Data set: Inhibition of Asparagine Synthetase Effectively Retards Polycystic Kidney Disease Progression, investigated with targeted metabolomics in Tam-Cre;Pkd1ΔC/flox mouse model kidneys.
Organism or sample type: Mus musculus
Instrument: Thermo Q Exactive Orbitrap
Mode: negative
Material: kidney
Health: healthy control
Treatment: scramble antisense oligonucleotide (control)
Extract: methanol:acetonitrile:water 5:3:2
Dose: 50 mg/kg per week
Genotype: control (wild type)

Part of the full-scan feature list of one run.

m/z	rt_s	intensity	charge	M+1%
664.118	38	4.5e6	1	18
489.143	38	2.8e6	1	15
613.160	38	2.5e6	1	25
323.078	38	1.2e6	-	-
335.079	38	1.1e6	-	-
189.041	38	1.1e6	-	-
103.040	38	1.1e6	-	-
630.162	38	8.4e5	-	-
796.226	38	7.7e5	-	-
228.064	38	3.4e6	1	6
166.018	38	1.1e6	-	-
80.917	38	9.7e5	-	-
254.982	38	7.2e6	1	6
167.021	38	3.5e6	-	-
397.115	39	1.1e6	-	-
214.049	39	1.8e7	1	6
225.062	39	1.1e7	1	7
179.056	39	1.1e7	-	-
239.077	39	8.1e6	1	9
215.033	39	5.9e6	1	6
292.072	39	3.0e6	1	11
431.091	39	2.1e6	1	10
471.151	39	2.0e6	-	-
339.063	39	1.3e6	-	-
381.110	39	3.6e7	1	10
242.080	39	1.9e7	1	8
638.213	39	5.0e6	1	20
506.125	39	4.5e6	1	12
763.228	39	3.2e6	1	23
631.140	39	2.4e6	1	16
74.025	39	2.1e6	-	-
145.963	39	1.9e6	-	-
573.220	39	1.6e6	1	24
895.316	39	1.5e6	1	26
402.165	39	1.5e6	1	12
331.128	39	1.2e6	1	11
888.242	39	8.2e5	-	-
124.007	39	7.1e7	1	2
302.101	39	4.3e7	1	9
316.117	39	2.6e7	1	10
249.022	39	5.6e6	1	5
145.062	39	4.8e6	1	6
559.204	39	3.6e6	1	19
603.159	39	3.4e6	1	19
728.173	39	1.7e6	-	-
345.143	39	1.0e6	1	14
346.056	40	3.7e7	1	11
471.071	40	6.2e6	1	13
75.009	40	1.4e6	-	-
304.071	40	1.0e6	1	14
181.072	40	2.4e7	1	6
662.102	40	1.1e7	1	22
217.048	40	5.8e6	1	5
306.086	40	3.5e6	1	9
787.116	40	2.0e6	-	-
540.054	40	1.7e6	1	15
919.205	40	1.4e6	1	38
373.149	40	9.3e5	-	-
423.030	40	7.7e5	-	-
88.040	40	4.0e6	-	-
387.165	40	2.3e6	-	-
227.077	40	8.4e5	-	-
132.012	40	4.2e6	-	-
154.062	40	2.0e6	-	-
466.124	40	1.9e6	-	-
387.114	40	1.9e6	-	-
341.109	40	1.6e6	-	-
271.004	40	1.3e6	-	-
114.056	40	9.1e5	-	-
225.099	40	9.1e5	-	-
401.130	40	8.7e5	-	-
271.103	40	8.3e5	-	-
157.037	41	2.6e6	-	-
295.065	41	1.2e6	-	-
112.986	41	3.7e7	1	2
456.796	41	2.6e7	1	9
376.870	41	1.2e7	1	9
454.798	41	9.2e6	1	9
460.792	41	8.7e6	-	-
378.886	41	8.6e6	1	9
68.996	41	6.0e6	-	-
374.872	41	6.0e6	-	-
243.062	41	5.6e6	1	11
376.887	41	4.7e6	-	-
267.073	41	4.5e6	-	-
178.051	41	4.3e6	-	-
199.997	41	4.2e6	2	15
130.087	41	3.7e6	-	-
80.917	41	3.2e6	-	-
78.919	41	2.8e6	-	-
212.002	41	2.8e6	-	-
151.026	41	2.7e6	-	-
173.009	41	2.6e6	-	-
245.013	41	2.5e6	-	-
116.072	41	2.3e6	-	-
180.067	41	2.1e6	-	-
128.035	41	1.8e6	-	-
178.067	41	1.8e6	-	-
218.103	41	1.8e6	-	-
135.031	41	1.8e6	-	-
99.009	41	1.8e6	-	-
187.098	41	1.4e6	-	-
189.034	41	1.2e6	-	-
129.019	41	1.2e6	-	-
111.020	41	1.1e6	-	-
298.960	41	1.1e6	-	-
289.068	41	1.1e6	-	-
185.075	41	1.0e6	-	-
165.032	41	9.9e5	-	-
296.962	41	9.5e5	-	-
446.873	41	8.5e5	-	-
127.001	41	1.8e7	1	4
524.784	41	3.2e6	-	-
526.782	41	3.0e6	-	-
540.797	41	2.5e6	-	-
312.095	41	2.4e6	-	-
538.799	41	1.9e6	-	-
198.075	41	1.8e6	-	-
326.111	41	1.4e6	-	-
212.090	41	1.3e6	-	-
522.786	41	1.1e6	-	-
528.779	41	9.6e5	-	-
205.035	41	9.4e5	-	-
536.801	41	8.0e5	-	-
184.059	41	8.0e5	-	-
141.017	42	4.1e7	1	5
194.989	42	1.9e6	-	-
344.979	42	1.4e6	-	-
191.995	42	9.9e5	-	-
206.010	42	9.6e5	-	-
127.001	42	2.6e7	1	3
305.023	42	8.8e6	1	8
291.007	42	7.9e6	1	8
373.010	42	6.5e6	1	11
387.026	42	5.5e6	1	10
223.020	42	5.5e6	1	6
455.014	42	3.8e6	1	13
276.992	42	3.7e6	1	6
358.995	42	3.6e6	1	10
209.004	42	3.6e6	1	6
469.029	42	2.7e6	1	16
537.017	42	2.3e6	1	15
440.998	42	2.2e6	1	13
145.963	42	2.2e6	-	-
551.032	42	1.8e6	1	12
523.001	42	1.7e6	1	17
619.020	42	1.2e6	-	-
262.976	42	1.1e6	-	-
605.004	42	9.4e5	-	-
426.982	42	9.2e5	-	-
508.985	42	8.6e5	-	-
552.991	42	1.7e6	1	16
538.975	42	1.4e6	1	15
634.994	42	1.2e6	1	15
620.978	42	1.0e6	1	17
141.017	42	3.7e7	1	5
470.988	42	2.1e6	1	14
456.972	43	1.4e6	1	13
567.006	43	1.2e6	1	16
485.003	43	1.8e6	1	13
650.968	43	9.2e5	1	22
223.020	43	4.6e6	-	-
320.997	43	3.4e6	-	-
388.984	43	3.3e6	-	-
209.004	43	3.2e6	-	-
403.000	43	3.0e6	1	11
374.969	43	1.9e6	-	-
486.961	43	1.4e6	-	-
568.965	43	1.3e6	1	15
292.966	43	1.2e6	-	-
500.977	43	1.1e6	-	-
582.980	43	1.0e6	-	-
554.949	43	9.2e5	1	18
306.981	43	2.9e6	1	9
145.963	43	2.1e6	-	-
472.946	43	9.3e5	1	14
390.943	44	9.7e5	1	9
112.986	45	6.2e6	-	-
127.001	46	2.2e7	-	-
418.974	46	1.6e6	-	-
223.020	46	3.8e6	-	-
142.975	46	3.3e6	1	4
404.958	46	1.6e6	-	-
336.971	46	1.0e6	-	-
238.994	46	9.9e5	-	-
156.991	46	6.1e6	1	4
128.960	46	1.1e6	-	-
322.955	46	1.0e6	-	-
99.006	47	7.8e5	-	-
127.001	49	2.0e6	-	-
145.963	53	1.7e6	-	-
130.087	53	9.1e5	1	6
145.963	54	1.6e6	-	-
83.025	54	7.9e5	-	-
145.963	54	1.7e6	-	-
145.963	57	1.7e6	-	-
83.025	57	7.7e5	-	-
145.963	59	1.7e6	-	-
83.025	60	8.5e5	-	-
83.025	60	8.1e5	-	-
